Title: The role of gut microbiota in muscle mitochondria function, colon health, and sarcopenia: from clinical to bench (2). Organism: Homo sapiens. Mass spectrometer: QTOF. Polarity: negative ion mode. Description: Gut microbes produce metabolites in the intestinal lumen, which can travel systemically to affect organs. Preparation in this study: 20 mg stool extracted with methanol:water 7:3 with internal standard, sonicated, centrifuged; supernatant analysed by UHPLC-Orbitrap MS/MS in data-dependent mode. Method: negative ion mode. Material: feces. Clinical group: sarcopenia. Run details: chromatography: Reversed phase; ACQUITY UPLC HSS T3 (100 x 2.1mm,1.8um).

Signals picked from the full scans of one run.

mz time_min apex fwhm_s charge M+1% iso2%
155.865 10.89 3.5e2 5 - - -
159.919 10.89 3.0e2 9 - - -
255.791 10.90 3.1e2 3 - - -
303.231 10.91 7.0e2 3 - - -
786.837 10.93 2.7e2 8 - - -
241.216 10.94 9.3e2 3 - - -
162.913 10.99 6.5e2 17 - - -
113.926 11.00 5.0e2 11 - - -
180.842 11.02 3.7e2 3 - - -
156.944 11.03 1.8e3 8 - - -
82.954 11.04 6.7e2 6 - - -
84.939 11.04 9.5e2 8 - - -
325.183 11.05 1.5e3 6 - - -
365.245 11.05 1.4e3 4 - - -
115.949 11.05 6.1e2 8 - - -
465.303 11.05 5.7e2 5 - - -
339.199 11.05 3.9e2 4 - - -
555.134 11.06 1.8e3 4 1 40 -
83.931 11.06 7.6e2 6 - - -
86.954 11.06 6.6e2 7 - - -
428.293 11.06 4.9e2 5 - - -
341.211 11.06 4.2e2 2 - - -
367.242 11.06 3.7e2 3 - - -
97.931 11.07 1.1e3 8 - - -
768.861 11.07 4.3e2 244 - - -
214.859 11.10 1.2e3 7 - - -
200.852 11.10 6.8e2 7 - - -
315.209 11.10 4.9e2 7 - - -
160.939 11.11 1.2e3 8 - - -
316.778 11.11 1.2e3 3 - - -
561.084 11.11 9.3e2 3 1 52 -
218.852 11.11 9.2e2 7 - - -
781.301 11.11 4.1e2 5 - - -
340.866 11.12 1.4e3 4 1 22 -
184.864 11.12 3.0e2 3 - - -
691.384 11.12 2.9e2 2 - - -
178.843 11.13 4.6e2 5 - - -
162.913 11.14 7.1e2 15 - - -
159.919 11.14 4.6e2 12 - - -
499.915 11.15 6.0e2 198 - - -
